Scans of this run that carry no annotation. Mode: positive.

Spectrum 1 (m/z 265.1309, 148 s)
[105.0679,25%]
[115.0531,53%]
[119.0822,42%]
[128.0584,30%]
[129.0662,23%]
[131.0817,25%]
[133.0610,30%]
[144.0926,28%]
[145.0618,27%]
[159.1145,58%]
[175.0762,32%]
[185.0968,26%]
[187.1077,32%]
[189.0860,42%]
[193.0832,100%]
[194.0869,30%]
[199.1097,27%]
[201.1209,37%]
[211.1089,65%]
[227.0761,35%]
[229.1177,23%]
[247.1299,40%]

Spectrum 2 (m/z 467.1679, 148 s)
[99.0436,79%]
[103.0404,70%]
[105.0378,70%]
[122.0791,73%]
[151.0372,73%]
[157.1227,64%]
[171.0865,64%]
[181.0175,64%]
[189.9851,67%]
[197.9761,67%]
[244.2346,64%]
[305.1808,82%]
[356.1321,64%]
[359.0948,64%]
[363.1221,85%]
[392.1473,64%]
[399.1310,85%]
[403.1665,100%]
[409.0744,85%]
[425.8585,88%]
[427.1025,67%]
[464.1665,79%]

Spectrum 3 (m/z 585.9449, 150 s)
[110.0696,39%]
[129.1006,100%]
[169.0918,36%]
[181.0549,44%]
[182.0515,35%]
[186.1225,67%]
[199.0726,45%]
[218.0802,35%]
[253.0916,66%]
[255.1193,38%]
[314.1735,38%]
[325.1848,38%]
[326.1924,52%]
[352.1569,32%]
[365.1301,45%]
[414.2482,37%]
[442.2731,36%]
[458.2184,50%]
[480.2143,31%]
[548.7824,32%]
[579.6335,46%]
[580.2668,32%]

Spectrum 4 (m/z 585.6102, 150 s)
[110.0997,38%]
[129.0997,100%]
[138.1289,38%]
[189.0864,49%]
[203.0645,41%]
[209.0938,35%]
[221.0714,44%]
[227.0581,42%]
[253.0891,36%]
[258.1546,49%]
[267.1562,46%]
[337.1025,85%]
[352.1605,63%]
[365.1319,46%]
[431.7169,35%]
[504.2695,53%]
[523.7066,40%]
[545.2672,40%]
[556.6490,40%]
[561.7784,36%]
[577.6658,37%]
[583.2007,60%]

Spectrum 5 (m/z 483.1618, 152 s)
[125.0956,38%]
[137.0259,38%]
[137.0580,100%]
[141.1106,41%]
[154.0724,38%]
[202.1267,40%]
[217.0129,41%]
[251.0960,43%]
[265.0488,40%]
[267.1635,41%]
[285.2826,44%]
[291.1851,40%]
[303.0833,43%]
[303.1248,40%]
[315.1216,56%]
[316.1213,46%]
[337.1231,40%]
[339.1008,40%]
[383.1172,44%]
[454.4562,43%]
[456.2211,43%]
[480.7562,40%]

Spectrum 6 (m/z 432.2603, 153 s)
[104.1054,4%]
[122.0773,4%]
[133.0842,32%]
[175.0938,3%]
[177.1101,33%]
[186.1124,3%]
[221.1353,10%]
[222.1398,6%]
[228.0568,3%]
[265.1629,8%]
[279.1064,3%]
[295.0928,3%]
[309.1910,6%]
[327.1959,11%]
[371.2211,6%]
[372.2343,4%]
[397.2426,4%]
[415.2516,100%]
[416.2544,17%]
[429.2002,4%]
[430.1582,3%]
[430.2052,4%]

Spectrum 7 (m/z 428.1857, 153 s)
[104.1054,51%]
[105.0316,15%]
[107.0874,14%]
[110.0705,13%]
[124.9975,43%]
[133.0476,16%]
[181.0550,14%]
[183.1181,13%]
[184.0720,100%]
[185.0771,14%]
[185.1333,14%]
[209.1485,13%]
[213.1583,14%]
[233.1136,15%]
[297.0916,16%]
[305.0883,19%]
[323.0904,14%]
[325.1306,14%]
[352.1402,14%]
[376.6962,16%]
[410.1925,18%]
[415.2434,18%]

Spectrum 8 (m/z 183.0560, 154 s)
[95.0475,14%]
[97.9666,6%]
[107.0120,3%]
[110.0351,3%]
[118.0724,3%]
[121.0616,3%]
[123.0420,100%]
[124.0455,18%]
[125.0219,4%]
[125.0489,3%]
[139.0440,2%]
[140.0451,28%]
[141.0472,3%]
[155.0691,33%]
[156.0721,9%]
[156.1317,2%]
[162.0654,3%]
[165.0920,5%]
[168.0395,3%]
[170.0552,4%]
[173.0765,3%]
[181.0467,6%]

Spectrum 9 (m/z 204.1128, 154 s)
[102.0539,6%]
[105.0303,5%]
[124.1191,6%]
[126.0179,5%]
[132.0633,7%]
[132.0998,6%]
[133.1026,6%]
[141.0924,5%]
[143.1023,14%]
[146.9338,5%]
[147.0832,8%]
[155.0264,9%]
[158.1153,100%]
[158.9923,6%]
[159.1185,17%]
[160.1211,4%]
[170.9982,6%]
[172.0527,6%]
[179.0568,6%]
[185.1217,6%]
[186.9284,6%]
[202.1786,6%]

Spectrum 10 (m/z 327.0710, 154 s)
[103.0525,18%]
[105.0697,18%]
[115.8663,18%]
[123.0415,43%]
[147.0431,45%]
[149.0428,18%]
[151.0715,18%]
[159.0425,18%]
[175.0382,100%]
[176.0398,31%]
[177.0530,42%]
[189.0550,24%]
[205.0473,39%]
[215.0273,21%]
[217.0497,46%]
[226.1786,26%]
[262.0826,19%]
[285.2783,65%]
[309.0750,32%]
[310.0744,21%]
[325.1604,55%]
[325.1871,37%]

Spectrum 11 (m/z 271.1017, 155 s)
[115.0524,52%]
[119.0466,52%]
[127.0735,70%]
[140.0609,60%]
[152.1118,65%]
[156.1100,67%]
[159.0324,52%]
[161.1000,65%]
[162.0768,65%]
[165.0661,52%]
[187.0670,67%]
[202.1049,80%]
[207.0976,55%]
[210.0205,63%]
[228.0671,55%]
[233.1135,55%]
[241.0849,60%]
[247.0269,100%]
[249.0712,55%]
[251.1306,67%]
[253.1321,55%]
[269.1127,60%]

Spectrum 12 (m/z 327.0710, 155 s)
[112.1220,14%]
[119.0479,21%]
[123.0419,21%]
[141.1099,15%]
[147.0431,24%]
[151.1545,15%]
[163.0375,34%]
[165.0549,32%]
[175.0359,100%]
[176.0416,24%]
[178.0755,14%]
[187.1132,15%]
[211.1370,16%]
[215.2008,14%]
[249.2630,18%]
[267.2661,24%]
[280.2168,17%]
[285.2765,39%]
[285.7014,14%]
[293.2104,14%]
[303.2837,21%]
[325.1601,28%]

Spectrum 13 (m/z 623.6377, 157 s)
[169.0952,12%]
[215.1369,14%]
[217.0802,13%]
[273.0939,12%]
[281.1317,41%]
[283.1492,42%]
[307.1164,13%]
[309.1287,77%]
[311.1456,15%]
[321.1064,12%]
[324.1596,17%]
[337.1024,100%]
[338.1023,18%]
[365.1338,51%]
[366.1343,27%]
[423.1835,15%]
[488.2831,12%]
[520.0139,14%]
[525.2817,15%]
[540.1075,12%]
[540.7730,15%]
[622.0314,21%]

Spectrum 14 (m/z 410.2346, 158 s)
[98.9744,42%]
[105.0704,44%]
[108.0813,50%]
[122.0919,62%]
[123.0471,44%]
[149.1058,50%]
[152.0701,46%]
[155.1799,52%]
[156.0777,85%]
[181.1138,48%]
[184.0700,52%]
[186.0839,46%]
[195.0997,44%]
[197.0094,46%]
[207.9584,50%]
[213.1060,46%]
[234.1468,44%]
[251.0392,65%]
[291.1069,44%]
[298.1023,44%]
[347.1091,100%]
[407.1845,50%]

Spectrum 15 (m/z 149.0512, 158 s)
[97.9899,13%]
[105.0312,100%]
[105.0692,12%]
[106.0303,15%]
[115.0183,15%]
[117.0377,14%]
[121.0965,13%]
[130.0069,12%]
[131.9993,14%]

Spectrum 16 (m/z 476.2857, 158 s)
[133.0831,24%]
[172.1111,2%]
[177.1100,28%]
[178.1111,3%]
[219.1208,3%]
[221.1352,11%]
[239.1443,3%]
[265.1619,8%]
[266.1568,4%]
[279.1364,3%]
[309.1833,6%]
[353.2160,3%]
[371.2227,4%]
[387.1553,3%]
[391.1118,4%]
[397.2346,3%]
[398.1267,3%]
[441.2664,4%]
[459.2779,100%]
[460.2796,18%]
[461.2841,4%]
[474.2177,3%]

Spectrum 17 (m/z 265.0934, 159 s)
[115.0524,39%]
[116.0618,32%]
[119.0465,25%]
[121.0987,25%]
[127.0757,28%]
[129.0616,30%]
[145.0289,26%]
[145.0632,28%]
[159.0926,25%]
[173.0566,55%]
[186.0541,26%]
[187.0690,28%]
[190.0556,59%]
[205.0859,29%]
[206.0888,33%]
[207.0966,74%]
[209.1167,45%]
[217.0868,38%]
[231.1325,32%]
[249.1115,100%]
[249.1466,38%]
[250.1186,56%]

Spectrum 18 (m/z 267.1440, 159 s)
[115.0534,7%]
[128.0598,2%]
[129.0683,4%]
[141.0684,3%]
[144.0558,5%]
[145.0619,2%]
[159.0760,4%]
[161.0949,3%]
[171.0431,2%]
[173.0578,2%]
[187.0735,8%]
[189.0895,5%]
[204.0759,3%]
[207.0980,3%]
[219.1006,4%]
[221.1159,5%]
[231.0976,3%]
[249.1098,100%]
[249.1422,4%]
[250.1139,16%]
[251.1213,2%]
[265.1387,11%]

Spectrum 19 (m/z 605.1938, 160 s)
[105.0328,14%]
[110.0705,16%]
[145.0432,14%]
[169.0487,15%]
[173.0503,15%]
[174.0246,14%]
[239.1134,14%]
[249.1115,15%]
[250.1074,30%]
[257.1015,14%]
[265.1364,34%]
[266.1400,21%]
[267.1543,31%]
[323.1417,18%]
[365.1307,100%]
[405.7437,14%]
[459.1410,16%]
[547.1675,14%]
[602.2173,26%]
[602.7069,20%]
[603.2096,23%]
[603.5474,15%]

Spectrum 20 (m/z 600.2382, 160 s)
[129.0679,5%]
[157.0638,5%]
[159.0773,11%]
[161.0964,5%]
[169.0628,4%]
[187.0729,18%]
[189.0877,6%]
[198.0665,5%]
[199.0707,4%]
[204.0771,12%]
[217.0819,4%]
[219.0964,5%]
[231.0995,6%]
[233.1177,4%]
[249.1091,100%]
[250.1132,26%]
[251.1245,11%]
[267.1203,71%]
[268.1240,17%]
[269.1281,4%]
[366.1360,5%]
[521.1844,5%]

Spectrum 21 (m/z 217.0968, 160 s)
[101.0584,4%]
[111.0421,31%]
[112.0452,2%]
[115.0522,6%]
[127.0525,2%]
[127.0708,5%]
[128.0594,4%]
[129.0529,6%]
[131.0458,3%]
[131.0847,3%]
[141.0717,3%]
[155.0685,44%]
[155.1055,2%]
[156.0704,5%]
[159.0792,3%]
[173.0787,100%]
[174.0816,10%]
[175.0738,3%]
[189.0893,18%]
[199.0938,10%]
[200.1002,3%]
[201.0888,10%]

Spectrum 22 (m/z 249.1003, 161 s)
[115.0527,84%]
[116.0593,98%]
[117.0644,36%]
[128.0597,100%]
[131.0469,46%]
[132.0531,40%]
[132.0861,31%]
[141.0675,55%]
[144.0560,33%]
[157.0619,81%]
[170.0620,36%]
[173.0947,33%]
[187.0725,76%]
[188.0758,52%]
[189.0878,36%]
[190.0953,34%]
[199.0737,52%]
[204.0775,73%]
[217.0831,36%]
[219.0978,52%]
[232.0730,35%]
[247.0812,48%]

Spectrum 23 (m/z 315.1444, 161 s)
[103.0524,7%]
[105.0325,52%]
[105.0684,6%]
[116.0556,6%]
[120.0787,10%]
[123.0412,8%]
[128.0599,6%]
[149.0587,100%]
[150.0594,11%]
[151.0377,6%]
[177.0885,21%]
[178.0960,5%]
[211.0734,19%]
[225.0883,12%]
[237.0886,10%]
[241.0853,6%]
[253.1176,6%]
[277.1228,9%]
[279.1346,33%]
[295.1321,5%]
[300.1170,10%]
[313.1581,5%]

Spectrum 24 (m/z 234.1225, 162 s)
[101.0592,3%]
[105.0318,6%]
[111.0412,6%]
[155.0677,11%]
[156.0730,3%]
[173.0792,32%]
[174.0838,4%]
[175.1121,3%]
[199.0962,11%]
[214.0658,2%]
[215.0520,3%]
[217.1047,100%]
[218.1083,19%]

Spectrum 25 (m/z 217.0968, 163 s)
[102.0438,10%]
[103.0515,14%]
[105.0315,13%]
[109.0985,9%]
[111.0426,22%]
[113.0332,7%]
[113.0628,8%]
[115.0523,9%]
[131.0471,14%]
[131.0815,8%]
[141.0602,8%]
[144.0526,7%]
[145.0612,8%]
[155.0681,71%]
[159.0759,11%]
[173.0784,100%]
[174.0646,11%]
[174.0857,21%]
[189.0865,18%]
[190.0939,16%]
[199.0946,17%]
[201.0874,12%]

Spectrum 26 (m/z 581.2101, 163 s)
[173.0660,7%]
[189.0756,7%]
[229.1448,6%]
[239.0887,6%]
[241.0763,8%]
[265.1347,9%]
[267.1533,16%]
[268.1571,9%]
[274.1528,7%]
[321.1276,6%]
[337.1010,54%]
[338.1075,14%]
[360.1013,7%]
[365.1310,100%]
[366.1331,29%]
[367.1403,12%]
[377.3059,7%]
[405.1551,7%]
[417.1515,16%]
[495.2346,8%]
[527.3098,11%]
[579.2015,13%]

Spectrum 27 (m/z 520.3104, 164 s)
[133.0834,22%]
[134.0884,4%]
[177.1093,18%]
[178.1168,7%]
[219.1021,5%]
[221.1373,12%]
[239.1533,3%]
[265.1621,9%]
[283.1693,3%]
[309.1910,3%]
[327.1947,3%]
[337.1028,5%]
[365.1347,3%]
[397.2434,3%]
[415.2479,4%]
[459.2784,9%]
[498.4926,3%]
[503.3034,100%]
[504.3099,21%]
[505.3062,7%]
[507.4936,5%]
[517.2188,3%]

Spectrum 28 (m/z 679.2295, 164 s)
[110.0934,2%]
[135.0940,2%]
[136.0733,3%]
[153.0548,2%]
[173.1235,2%]
[203.0831,2%]
[211.0965,2%]
[222.1240,3%]
[275.1248,3%]
[299.2327,2%]
[315.1384,2%]
[335.1800,2%]
[337.1024,66%]
[337.2397,2%]
[338.1048,10%]
[339.1064,4%]
[365.1331,100%]
[366.1368,19%]
[367.1351,4%]
[440.1432,3%]
[522.1492,2%]
[647.5981,2%]

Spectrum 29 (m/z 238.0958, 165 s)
[99.0422,4%]
[103.0526,23%]
[105.0297,3%]
[106.0407,4%]
[120.0790,100%]
[121.0638,3%]
[121.0826,16%]
[125.0948,7%]
[131.0515,3%]
[149.0588,3%]
[160.0394,3%]
[163.0702,5%]
[166.0848,22%]
[179.0674,5%]
[179.1063,3%]
[192.0996,58%]
[193.1018,16%]
[197.0110,3%]
[199.0294,3%]
[212.1551,4%]
[219.1004,5%]
[219.1326,3%]

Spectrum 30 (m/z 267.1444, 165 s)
[95.0794,39%]
[107.0812,53%]
[109.0965,42%]
[113.0439,40%]
[118.0779,39%]
[119.0835,42%]
[120.0770,44%]
[121.0288,37%]
[124.1191,47%]
[141.0887,46%]
[145.0576,35%]
[163.0743,39%]
[167.0735,47%]
[175.0727,40%]
[197.0083,40%]
[197.0597,44%]
[202.0334,51%]
[207.1291,40%]
[249.1137,68%]
[249.1403,63%]
[265.1033,84%]
[265.1415,100%]

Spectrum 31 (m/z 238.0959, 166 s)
[102.0478,8%]
[105.0312,24%]
[105.0663,7%]
[109.0985,9%]
[119.0726,11%]
[120.0791,100%]
[121.0812,34%]
[150.1102,8%]
[155.0603,8%]
[163.0745,20%]
[166.0841,45%]
[167.1412,7%]
[174.0692,11%]
[181.0827,8%]
[188.0881,8%]
[192.0997,83%]
[193.0993,13%]
[195.0580,7%]
[201.0934,9%]
[203.1001,12%]
[216.0328,8%]
[219.0999,13%]

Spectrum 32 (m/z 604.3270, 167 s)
[125.0599,20%]
[187.9789,12%]
[217.1079,16%]
[239.1715,13%]
[247.1232,22%]
[261.1024,25%]
[263.1215,15%]
[265.1003,15%]
[265.1372,23%]
[291.1144,30%]
[307.1434,16%]
[337.1041,23%]
[365.1322,83%]
[366.1371,35%]
[375.1962,14%]
[388.0984,14%]
[405.1771,15%]
[480.6684,14%]
[494.1387,13%]
[542.7023,13%]
[587.3286,100%]
[588.3334,56%]

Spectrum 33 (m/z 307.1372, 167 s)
[95.0561,80%]
[108.0730,63%]
[110.9733,77%]
[135.0662,63%]
[165.0835,73%]
[169.0098,73%]
[170.0322,100%]
[177.0880,63%]
[181.0455,63%]
[182.0486,70%]
[195.1357,80%]
[210.0606,87%]
[234.1283,73%]
[252.1301,67%]
[259.0783,70%]
[277.0671,90%]
[282.0500,70%]
[284.1909,67%]
[285.0161,80%]
[287.0773,83%]
[290.1001,63%]
[305.1805,70%]

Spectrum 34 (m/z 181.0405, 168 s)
[93.0313,13%]
[95.0094,23%]
[97.0631,13%]
[97.9653,12%]
[108.0215,15%]
[110.0358,13%]
[119.0479,13%]
[121.1031,12%]
[123.0054,29%]
[124.0481,13%]
[125.0580,27%]
[139.0744,16%]
[141.9566,20%]
[153.0532,100%]
[156.0578,14%]
[160.0871,14%]
[165.0592,13%]
[165.0903,16%]
[171.0651,35%]
[174.9831,13%]
[177.0458,13%]
[179.1008,21%]

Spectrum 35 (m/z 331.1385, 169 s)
[105.0312,42%]
[123.0757,8%]
[127.1070,5%]
[149.0576,100%]
[150.0606,16%]
[151.0745,16%]
[152.0795,5%]
[157.0603,5%]
[176.0789,6%]
[181.0605,5%]
[197.0557,8%]
[205.0625,6%]
[223.0648,13%]
[227.1001,8%]
[255.1012,8%]
[263.0811,6%]
[273.1661,6%]
[279.1609,6%]
[285.1056,9%]
[287.1252,15%]
[313.1446,6%]
[329.1397,9%]

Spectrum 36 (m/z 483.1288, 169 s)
[115.0518,6%]
[137.0583,7%]
[138.0268,6%]
[140.0458,8%]
[144.9929,4%]
[151.0381,11%]
[153.0504,6%]
[154.0574,6%]
[181.0477,100%]
[182.0524,17%]
[199.0573,7%]
[207.0643,8%]
[231.0632,21%]
[232.0687,7%]
[241.0648,10%]
[249.0761,7%]
[265.1053,7%]
[283.0847,5%]
[313.0933,6%]
[325.0874,23%]
[343.0972,18%]
[344.1004,6%]

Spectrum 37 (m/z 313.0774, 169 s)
[105.0318,27%]
[108.0213,8%]
[123.0802,5%]
[125.0566,9%]
[149.0570,100%]
[150.0625,11%]
[151.0359,55%]
[151.1129,7%]
[152.0372,9%]
[169.0434,11%]
[174.0691,6%]
[175.1488,8%]
[177.0901,6%]
[193.0804,5%]
[203.1113,5%]
[221.0526,6%]
[249.0984,5%]
[289.0818,5%]
[293.0843,5%]
[295.0786,23%]
[295.1369,9%]
[296.0858,6%]

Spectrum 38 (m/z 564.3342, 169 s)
[133.0831,17%]
[134.0884,7%]
[177.1094,19%]
[221.1320,9%]
[249.1057,6%]
[251.1199,5%]
[265.0977,6%]
[265.1613,20%]
[283.1797,6%]
[307.1484,5%]
[309.1875,11%]
[327.2025,7%]
[337.0991,14%]
[353.2145,7%]
[365.1391,6%]
[366.1360,5%]
[415.2378,5%]
[485.2959,6%]
[503.3149,8%]
[547.3286,100%]
[548.3314,28%]
[549.3316,16%]

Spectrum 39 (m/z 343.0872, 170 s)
[105.0324,64%]
[106.0371,7%]
[109.0238,4%]
[119.0509,6%]
[123.0439,6%]
[145.0528,3%]
[163.0735,100%]
[164.0771,22%]
[181.0467,35%]
[182.0509,9%]
[183.0561,5%]
[199.0600,3%]
[205.0627,3%]
[227.1359,5%]
[267.0723,4%]
[283.0840,3%]
[297.1180,4%]
[303.0866,4%]
[325.0919,8%]
[326.0847,6%]
[341.1556,4%]
[341.1898,16%]

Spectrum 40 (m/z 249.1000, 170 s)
[105.0317,32%]
[105.0675,35%]
[115.0537,95%]
[116.0589,87%]
[128.0584,31%]
[129.0683,45%]
[140.0633,34%]
[141.0668,100%]
[144.0550,27%]
[146.0650,35%]
[155.0570,34%]
[157.0613,64%]
[159.0764,34%]
[187.0758,85%]
[188.0733,37%]
[189.0905,66%]
[191.0691,35%]
[204.0752,41%]
[212.1174,29%]
[214.0358,30%]
[219.0973,40%]
[233.0789,69%]

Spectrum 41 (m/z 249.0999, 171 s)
[97.1043,39%]
[106.0611,36%]
[115.0536,57%]
[128.0602,64%]
[129.0940,40%]
[144.9906,36%]
[148.0952,42%]
[159.0807,52%]
[187.0733,76%]
[187.1486,40%]
[188.0757,54%]
[189.0919,78%]
[199.0788,48%]
[204.1015,36%]
[214.0590,40%]
[221.1118,54%]
[222.0766,37%]
[231.0989,100%]
[232.0735,69%]
[232.1280,39%]
[233.0704,73%]
[247.0984,37%]

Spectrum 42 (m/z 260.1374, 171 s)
[91.0557,26%]
[119.0329,38%]
[119.0856,27%]
[125.0533,26%]
[125.0957,90%]
[133.0499,26%]
[149.0954,29%]
[151.0372,26%]
[155.0982,25%]
[156.1125,25%]
[159.0675,31%]
[160.0602,100%]
[172.0578,43%]
[188.0540,42%]
[189.0874,25%]
[189.1084,66%]
[209.1500,36%]
[217.9863,30%]
[225.1119,45%]
[227.1243,26%]
[242.1418,27%]
[245.1376,38%]

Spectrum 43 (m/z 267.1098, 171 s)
[101.0621,15%]
[107.0832,16%]
[109.0965,15%]
[116.0600,24%]
[117.0678,16%]
[123.1177,16%]
[125.0600,17%]
[133.0957,16%]
[147.0470,16%]
[151.1447,16%]
[157.0791,16%]
[160.0520,20%]
[167.1022,18%]
[196.0694,17%]
[209.0851,17%]
[221.1148,16%]
[236.0794,16%]
[249.0579,17%]
[249.1096,100%]
[250.1156,21%]
[257.0887,19%]
[265.1387,34%]

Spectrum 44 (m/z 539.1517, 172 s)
[139.0475,7%]
[151.0363,15%]
[181.0475,100%]
[182.0520,11%]
[197.0787,14%]
[199.0564,21%]
[219.0984,8%]
[225.1029,9%]
[325.0893,18%]
[326.0976,9%]
[337.1016,22%]
[338.1054,7%]
[343.1005,24%]
[344.1014,8%]
[375.1406,7%]
[432.2497,6%]
[480.4720,9%]
[498.4901,10%]
[507.4945,13%]
[517.9982,7%]
[534.8942,7%]
[537.4869,8%]

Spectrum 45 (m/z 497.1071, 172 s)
[110.0345,3%]
[125.0569,5%]
[140.0451,7%]
[153.0533,9%]
[154.0568,3%]
[167.0688,3%]
[171.0622,3%]
[177.0903,3%]
[181.0477,100%]
[182.0518,16%]
[183.0524,3%]
[199.0581,14%]
[200.0592,2%]
[247.1295,2%]
[297.1485,2%]
[325.0885,16%]
[326.0919,2%]
[337.1023,10%]
[343.1010,25%]
[344.1026,4%]
[495.1791,4%]

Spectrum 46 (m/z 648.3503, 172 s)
[125.0577,17%]
[129.1030,10%]
[133.0827,16%]
[149.0577,15%]
[181.0490,22%]
[220.1343,9%]
[265.2558,10%]
[307.1455,25%]
[337.1016,100%]
[338.1069,19%]
[365.1312,27%]
[366.1377,15%]
[379.2276,11%]
[437.2300,12%]
[467.1437,10%]
[526.2435,10%]
[562.9850,11%]
[605.9575,13%]
[631.3519,63%]
[632.3583,15%]
[633.3551,17%]
[641.4100,10%]

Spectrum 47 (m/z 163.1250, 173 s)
[100.9882,7%]
[101.0947,24%]
[105.0320,100%]
[106.0059,6%]
[106.0355,13%]
[107.0687,61%]
[108.0739,11%]
[109.0279,7%]
[128.0637,9%]
[131.0508,11%]
[145.0114,6%]
[145.0973,6%]
[147.1121,6%]
[151.0641,6%]

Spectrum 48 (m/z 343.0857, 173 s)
[105.0316,52%]
[106.0368,3%]
[113.0280,4%]
[135.1149,3%]
[145.0152,5%]
[155.0660,4%]
[157.0468,3%]
[163.0733,100%]
[163.1322,6%]
[164.0769,19%]
[167.0461,3%]
[181.0468,23%]
[182.1042,87%]
[183.1062,7%]
[185.1117,7%]
[215.1045,3%]
[218.0890,3%]
[249.1841,4%]
[263.1425,4%]
[263.1649,3%]
[339.0677,4%]
[341.1927,3%]

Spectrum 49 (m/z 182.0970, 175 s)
[107.0675,12%]
[154.0719,2%]
[163.1312,100%]
[164.1354,8%]

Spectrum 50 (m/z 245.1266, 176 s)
[93.0663,11%]
[97.0996,10%]
[107.0839,9%]
[109.1007,9%]
[111.0796,6%]
[125.0940,71%]
[126.0998,7%]
[135.0772,12%]
[143.1080,17%]
[153.0914,9%]
[171.1003,100%]
[172.1031,15%]
[175.0596,9%]
[185.1099,8%]
[189.1096,56%]
[190.1104,13%]
[191.1140,7%]
[198.9958,6%]
[202.0875,6%]
[219.1504,9%]
[227.1263,25%]
[228.1305,13%]

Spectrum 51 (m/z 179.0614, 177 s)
[91.0531,21%]
[105.0293,24%]
[105.0677,14%]
[107.0485,17%]
[107.0689,44%]
[117.0344,10%]
[118.0378,28%]
[119.0486,31%]
[120.0270,9%]
[121.0616,9%]
[121.1032,14%]
[123.0439,23%]
[123.0803,9%]
[133.0629,18%]
[134.0668,12%]
[136.0495,13%]
[147.0423,100%]
[150.0567,12%]
[161.0571,97%]
[162.0581,20%]
[163.1312,73%]
[177.0905,22%]

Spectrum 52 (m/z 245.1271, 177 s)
[97.0992,23%]
[107.0839,11%]
[109.1019,6%]
[125.0943,85%]
[126.0963,12%]
[135.0790,7%]
[141.0887,5%]
[143.1029,16%]
[149.0923,10%]
[153.0873,8%]
[165.0964,5%]
[171.0993,100%]
[172.1022,10%]
[179.0009,8%]
[185.0332,4%]
[185.1163,6%]
[189.1107,52%]
[190.1104,7%]
[191.1079,5%]
[209.1124,6%]
[227.1263,60%]
[228.1256,12%]

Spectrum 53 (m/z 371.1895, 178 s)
[105.0676,10%]
[107.0456,5%]
[107.0832,5%]
[117.0679,5%]
[119.0850,5%]
[121.0991,5%]
[122.0691,6%]
[133.0992,94%]
[134.1015,16%]
[135.0796,7%]
[135.1126,5%]
[137.0942,56%]
[138.0974,6%]
[147.1122,5%]
[149.1295,16%]
[173.1309,6%]
[191.1414,100%]
[192.1418,14%]
[209.1512,30%]
[210.1547,6%]
[348.1587,6%]
[369.2227,16%]

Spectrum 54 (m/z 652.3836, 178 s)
[133.0828,11%]
[146.0915,5%]
[151.0372,7%]
[175.0949,6%]
[177.1105,12%]
[265.1604,7%]
[278.1473,5%]
[291.1002,5%]
[309.1559,7%]
[337.1032,100%]
[337.1722,5%]
[338.1065,24%]
[339.1833,8%]
[353.2179,8%]
[365.1301,10%]
[405.0792,5%]
[441.2654,6%]
[552.2905,5%]
[619.5556,5%]
[635.3829,41%]
[636.3849,14%]
[638.3757,5%]

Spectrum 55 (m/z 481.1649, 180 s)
[137.0246,9%]
[137.0586,100%]
[138.0621,7%]
[185.1130,19%]
[221.0566,6%]
[222.0659,7%]
[239.0694,6%]
[265.0842,16%]
[285.1091,26%]
[295.0790,7%]
[297.1099,39%]
[298.1168,8%]
[303.0786,7%]
[309.1063,9%]
[315.1192,7%]
[319.1086,6%]
[321.1357,8%]
[421.1622,18%]
[422.1675,12%]
[433.1630,14%]
[451.1703,13%]
[479.2309,6%]

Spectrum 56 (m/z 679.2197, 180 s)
[107.0647,4%]
[134.0654,4%]
[163.0735,4%]
[167.1104,5%]
[204.1413,4%]
[266.1503,4%]
[277.0806,4%]
[289.0650,4%]
[291.1137,4%]
[307.1520,4%]
[337.1030,79%]
[338.1057,20%]
[339.1111,5%]
[349.1029,7%]
[353.1919,5%]
[365.1330,100%]
[366.1378,29%]
[367.1414,8%]
[509.1737,4%]
[517.6636,4%]
[617.5627,4%]
[659.2259,4%]

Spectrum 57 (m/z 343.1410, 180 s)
[101.0561,2%]
[105.0319,48%]
[106.0381,3%]
[133.1141,2%]
[143.0009,3%]
[163.0735,100%]
[164.0768,14%]
[175.1095,2%]
[185.1127,3%]
[191.0325,4%]
[191.1406,2%]
[212.0074,3%]
[229.1557,3%]
[237.1192,2%]
[239.1410,3%]
[291.1883,3%]
[293.1730,4%]
[307.1816,3%]
[311.1383,3%]
[341.1026,3%]
[341.1516,10%]
[343.1399,4%]

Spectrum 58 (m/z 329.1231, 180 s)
[105.0327,25%]
[136.1127,17%]
[142.0799,15%]
[149.0580,100%]
[174.0298,11%]
[175.1095,12%]
[194.0712,17%]
[199.0686,12%]
[209.1138,16%]
[210.0623,15%]
[211.0715,45%]
[237.0843,12%]
[251.1022,15%]
[263.1046,27%]
[265.1296,11%]
[273.0858,11%]
[291.0979,19%]
[292.1064,11%]
[293.1134,35%]
[295.1951,13%]
[311.1267,19%]
[313.1982,10%]

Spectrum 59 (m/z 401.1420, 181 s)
[156.0568,27%]
[157.0608,19%]
[167.0686,49%]
[195.0613,20%]
[205.0827,26%]
[208.0499,20%]
[217.0831,84%]
[219.0786,18%]
[221.0598,19%]
[229.0851,20%]
[234.0613,19%]
[247.0939,46%]
[291.0932,24%]
[319.0950,21%]
[323.1272,27%]
[330.1057,55%]
[331.1166,53%]
[339.1213,31%]
[351.1201,56%]
[352.1231,19%]
[371.1471,27%]
[383.1455,100%]

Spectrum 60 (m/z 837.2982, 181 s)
[117.0669,9%]
[145.0622,15%]
[159.0802,8%]
[167.0691,23%]
[173.0579,30%]
[187.0737,9%]
[190.0594,26%]
[205.0845,55%]
[217.0837,28%]
[218.0835,10%]
[235.0938,31%]
[247.0937,10%]
[265.1048,100%]
[266.1072,25%]
[315.0812,29%]
[330.1080,31%]
[331.1094,16%]
[369.1307,15%]
[383.1453,22%]
[401.1567,82%]
[402.1599,29%]
[419.1660,16%]

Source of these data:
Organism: Homo sapiens
MS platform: maXis
Study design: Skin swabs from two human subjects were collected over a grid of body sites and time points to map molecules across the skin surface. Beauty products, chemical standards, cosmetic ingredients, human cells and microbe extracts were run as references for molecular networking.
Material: skin swab
Title: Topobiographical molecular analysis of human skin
